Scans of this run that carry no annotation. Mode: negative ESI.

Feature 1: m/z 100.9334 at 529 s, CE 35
# Product m/z|Int.
100.9334|100
83.9305|43
70.0715|32
51.9350|27

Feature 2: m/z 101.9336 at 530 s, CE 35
# Product m/z|Int.
59.8445|100
52.4002|89

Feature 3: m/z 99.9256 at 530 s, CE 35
# Product m/z|Int.
99.9255|100
92.5633|48
92.4733|46
54.6073|43
54.5781|44

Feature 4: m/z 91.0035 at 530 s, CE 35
# Product m/z|Int.
88.2498|88
72.9498|100
72.8293|85

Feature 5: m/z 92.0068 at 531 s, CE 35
# Product m/z|Int.
89.7254|100
65.0182|82
56.6702|91
54.2179|77

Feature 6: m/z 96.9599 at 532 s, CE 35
# Product m/z|Int.
96.9598|100
79.9571|51
78.9588|75
59.6865|4
57.1491|4
51.6128|5
51.3428|5

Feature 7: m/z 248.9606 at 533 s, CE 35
# Product m/z|Int.
112.9853|100
79.9572|6
68.9954|46

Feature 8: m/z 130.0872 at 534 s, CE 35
# Product m/z|Int.
100.9333|99
99.9257|8
88.0401|5
83.9307|4
61.9881|100

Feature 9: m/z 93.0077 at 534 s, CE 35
# Product m/z|Int.
83.8978|96
80.3004|100

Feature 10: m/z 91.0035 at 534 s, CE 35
# Product m/z|Int.
86.5071|100
64.3280|97
59.4769|99
59.0126|98

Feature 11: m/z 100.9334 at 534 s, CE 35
# Product m/z|Int.
100.9334|100
83.9307|73
69.9305|22
57.0344|27

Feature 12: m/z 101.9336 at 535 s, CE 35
# Product m/z|Int.
91.1256|100
83.9309|95
78.9102|80
66.0133|77

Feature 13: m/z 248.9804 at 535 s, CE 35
# Product m/z|Int.
218.8712|4
193.1472|4
173.9827|4
112.9853|100
68.9954|47

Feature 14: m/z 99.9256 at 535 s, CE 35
# Product m/z|Int.
91.2306|86
81.1509|100
74.0397|87
73.6563|98
51.5027|91

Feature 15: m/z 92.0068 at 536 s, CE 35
# Product m/z|Int.
83.5193|88
79.1131|84
76.5740|92
73.0297|96
68.7159|91
67.0561|84
60.7548|88
59.5329|100
56.7293|84
55.8594|92
55.1079|78
53.8504|81

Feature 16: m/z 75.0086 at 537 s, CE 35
# Product m/z|Int.
75.0084|100
72.2909|17
68.8363|18
65.0535|16
54.8447|18

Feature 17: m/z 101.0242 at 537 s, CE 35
# Product m/z|Int.
87.2182|94
83.9306|100
69.3557|73
68.2073|80
65.6593|85
57.1751|80

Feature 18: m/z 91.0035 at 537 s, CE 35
# Product m/z|Int.
78.2627|95
77.5053|95
73.8625|98
67.6670|95
61.8680|91
58.9026|97
57.3024|100
57.2680|97
54.7957|89

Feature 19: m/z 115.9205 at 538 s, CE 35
# Product m/z|Int.
115.9204|76
99.9255|100

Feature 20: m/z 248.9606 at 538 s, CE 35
# Product m/z|Int.
173.5378|25
143.6027|4
112.9853|100
76.0715|5
68.9954|52

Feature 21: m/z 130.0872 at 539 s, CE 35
# Product m/z|Int.
100.9333|81
99.9255|7
88.0402|5
61.9880|100

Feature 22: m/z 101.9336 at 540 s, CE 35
# Product m/z|Int.
73.6270|93
72.3815|89
66.1746|91
63.9281|87
61.9451|100
51.5906|86

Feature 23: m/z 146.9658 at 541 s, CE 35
# Product m/z|Int.
102.9378|5
102.9318|13
61.9881|100

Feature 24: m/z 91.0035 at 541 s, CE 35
# Product m/z|Int.
79.8577|100
61.5885|90

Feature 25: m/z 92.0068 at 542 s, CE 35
# Product m/z|Int.
72.6416|91
64.6062|100
61.4362|75
59.3003|89
51.8416|72
50.6307|81

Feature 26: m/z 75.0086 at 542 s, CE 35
# Product m/z|Int.
75.0085|100
70.8047|16
67.9355|17
66.1349|16
52.4668|17

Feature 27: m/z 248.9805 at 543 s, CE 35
# Product m/z|Int.
150.0029|7
149.9956|9
149.9874|14
149.9793|11
149.9711|9
112.9853|100
68.9955|20
67.0728|5
62.8982|5

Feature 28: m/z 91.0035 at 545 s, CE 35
# Product m/z|Int.
72.1427|87
66.8666|83
65.4208|89
60.0744|100

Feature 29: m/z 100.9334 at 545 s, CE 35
# Product m/z|Int.
100.9333|100
89.3423|32
87.8144|30
83.9307|46
82.3936|31
76.6237|30
55.4200|41

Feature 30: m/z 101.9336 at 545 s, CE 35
# Product m/z|Int.
83.2564|88
76.1247|86
68.7775|88
68.3094|97
57.5237|88
57.0867|100
50.0375|98

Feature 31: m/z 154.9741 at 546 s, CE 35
# Product m/z|Int.
110.9840|74
96.3613|7
79.3331|7
66.9942|100
57.1744|7
57.1337|7
53.5449|7
52.2415|7

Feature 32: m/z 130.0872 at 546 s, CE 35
# Product m/z|Int.
130.0870|5
100.9333|72
99.9255|5
88.0401|7
61.9880|100

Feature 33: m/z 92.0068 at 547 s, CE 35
# Product m/z|Int.
82.0475|95
77.8831|83
70.7640|85
67.6541|85
57.5353|100
54.7206|90

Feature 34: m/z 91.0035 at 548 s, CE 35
# Product m/z|Int.
75.8648|90
73.1676|100
70.8731|86
67.8621|100
57.9696|92
52.1228|94

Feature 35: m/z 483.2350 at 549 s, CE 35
# Product m/z|Int.
348.2194|20
316.0122|23
290.9159|20
255.2329|69
198.0715|23
192.0044|20
178.9787|21
171.1021|100
165.8007|22
101.0479|23
96.0529|19

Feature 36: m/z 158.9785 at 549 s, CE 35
# Product m/z|Int.
130.9832|67
121.0295|18
102.9884|100
81.9867|17
80.9748|16
60.8919|17

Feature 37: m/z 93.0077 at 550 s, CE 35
# Product m/z|Int.
90.9905|100
73.7945|76
62.6631|77
58.1152|93
54.6904|93
52.4240|75

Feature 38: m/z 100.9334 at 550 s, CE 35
# Product m/z|Int.
100.9334|100
80.3356|77
72.5034|86
63.8491|77
61.9399|84
60.1320|79
58.6835|98

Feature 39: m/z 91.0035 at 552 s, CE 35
# Product m/z|Int.
61.5587|86
58.4249|83
57.3208|100
51.0063|92
50.3805|87

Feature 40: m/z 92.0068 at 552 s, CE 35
# Product m/z|Int.
81.2224|79
72.4965|87
64.8450|86
64.3901|76
61.1449|79
53.5537|100
50.0696|86

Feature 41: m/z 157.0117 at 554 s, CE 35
# Product m/z|Int.
146.3465|5
128.2553|5
117.2272|5
111.8628|5
109.3287|5
89.0240|100
83.1282|5
67.1004|5
66.2908|4
64.7873|5
50.5296|5

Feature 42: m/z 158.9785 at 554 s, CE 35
# Product m/z|Int.
149.0164|17
130.9833|88
102.9885|100
58.8937|19

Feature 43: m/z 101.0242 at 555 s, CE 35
# Product m/z|Int.
94.6379|91
94.4386|94
74.9721|100
71.7784|93
70.1956|86
65.5740|89
64.3677|85
63.3779|77

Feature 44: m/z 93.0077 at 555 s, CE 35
# Product m/z|Int.
80.4702|80
79.3489|77
76.2101|75
73.3442|88
60.4444|100
57.2618|93

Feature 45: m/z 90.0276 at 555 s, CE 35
# Product m/z|Int.
90.0273|100
83.9185|50
66.9288|55

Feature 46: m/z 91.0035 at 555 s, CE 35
# Product m/z|Int.
78.0428|89
73.7257|95
72.6391|100
61.9779|96

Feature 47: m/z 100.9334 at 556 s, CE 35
# Product m/z|Int.
92.0237|100
85.6583|96
57.8291|84

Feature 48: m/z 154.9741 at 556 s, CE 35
# Product m/z|Int.
151.5656|5
110.9841|60
97.1392|6
80.2850|6
78.7801|6
66.9942|100
64.9940|6
57.4799|5

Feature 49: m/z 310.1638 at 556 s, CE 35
# Product m/z|Int.
268.7225|16
264.1579|100
242.1758|92
225.1497|36
174.9562|16
146.9607|21
131.0341|16
122.0484|17
111.9602|16
91.0884|16
78.9589|15
68.0462|17

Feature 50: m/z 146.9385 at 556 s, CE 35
# Product m/z|Int.
98.1382|98
97.3450|100
96.3406|79
78.1521|98
56.5957|92
54.3660|75
53.4316|80

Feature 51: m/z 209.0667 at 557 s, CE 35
# Product m/z|Int.
149.9845|100
65.0874|45

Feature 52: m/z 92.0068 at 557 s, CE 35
# Product m/z|Int.
85.4488|92
82.3968|82
80.5346|75
57.2456|92
57.0441|85
51.5590|100
50.3556|81

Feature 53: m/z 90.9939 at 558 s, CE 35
# Product m/z|Int.
71.2796|98
62.2648|100
62.2342|88
50.7712|91
50.6712|97

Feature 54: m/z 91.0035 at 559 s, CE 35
# Product m/z|Int.
83.6914|80
82.0662|85
78.8737|83
78.3674|90
66.1491|100
64.3341|92
63.6008|99
55.5508|98

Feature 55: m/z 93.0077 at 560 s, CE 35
# Product m/z|Int.
78.4075|100
69.6920|98
66.5494|85
61.9109|90
57.9653|80
54.0456|89

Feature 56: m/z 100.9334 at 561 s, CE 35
# Product m/z|Int.
94.4441|90
87.6984|86
82.2689|93
80.0082|94
69.5913|88
67.4105|85
64.8886|100
60.6138|91
56.9402|79
53.5131|83

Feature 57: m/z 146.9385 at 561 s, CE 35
# Product m/z|Int.
128.5284|72
107.4935|91
105.6203|82
104.5220|79
103.8903|73
100.1660|79
99.7513|90
90.5495|71
74.2532|71
72.3989|70
58.9588|100
58.3614|68

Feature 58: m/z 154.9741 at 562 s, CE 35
# Product m/z|Int.
154.9741|9
110.9841|69
76.0342|6
66.9942|100

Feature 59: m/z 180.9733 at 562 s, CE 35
# Product m/z|Int.
136.9836|80
133.0359|19
112.9855|47
92.9934|100
68.9955|17

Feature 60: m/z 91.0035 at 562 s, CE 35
# Product m/z|Int.
86.6057|93
80.9838|84
74.9400|80
73.8363|81
50.4268|100

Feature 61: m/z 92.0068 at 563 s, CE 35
# Product m/z|Int.
84.3467|100
53.5133|90

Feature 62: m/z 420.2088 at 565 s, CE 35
# Product m/z|Int.
374.2446|100

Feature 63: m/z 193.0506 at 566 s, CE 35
# Product m/z|Int.
173.0600|6
150.0101|6
150.0029|9
149.9952|9
149.9879|15
149.9799|12
149.9722|12
149.9646|11
146.9228|6
131.9560|5
130.9394|21
117.9776|5
102.9332|100
101.0553|5
86.9494|12
84.8847|5
71.0136|5
57.0370|6

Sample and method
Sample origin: Homo sapiens
Acquired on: Thermo Fusion Tribrid Orbitrap
Study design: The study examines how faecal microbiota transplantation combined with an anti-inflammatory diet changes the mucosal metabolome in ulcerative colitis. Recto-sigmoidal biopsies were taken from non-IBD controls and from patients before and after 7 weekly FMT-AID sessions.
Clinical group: non-IBD control
Treatment: none (non-IBD control)
Material: colon biopsy
Sample: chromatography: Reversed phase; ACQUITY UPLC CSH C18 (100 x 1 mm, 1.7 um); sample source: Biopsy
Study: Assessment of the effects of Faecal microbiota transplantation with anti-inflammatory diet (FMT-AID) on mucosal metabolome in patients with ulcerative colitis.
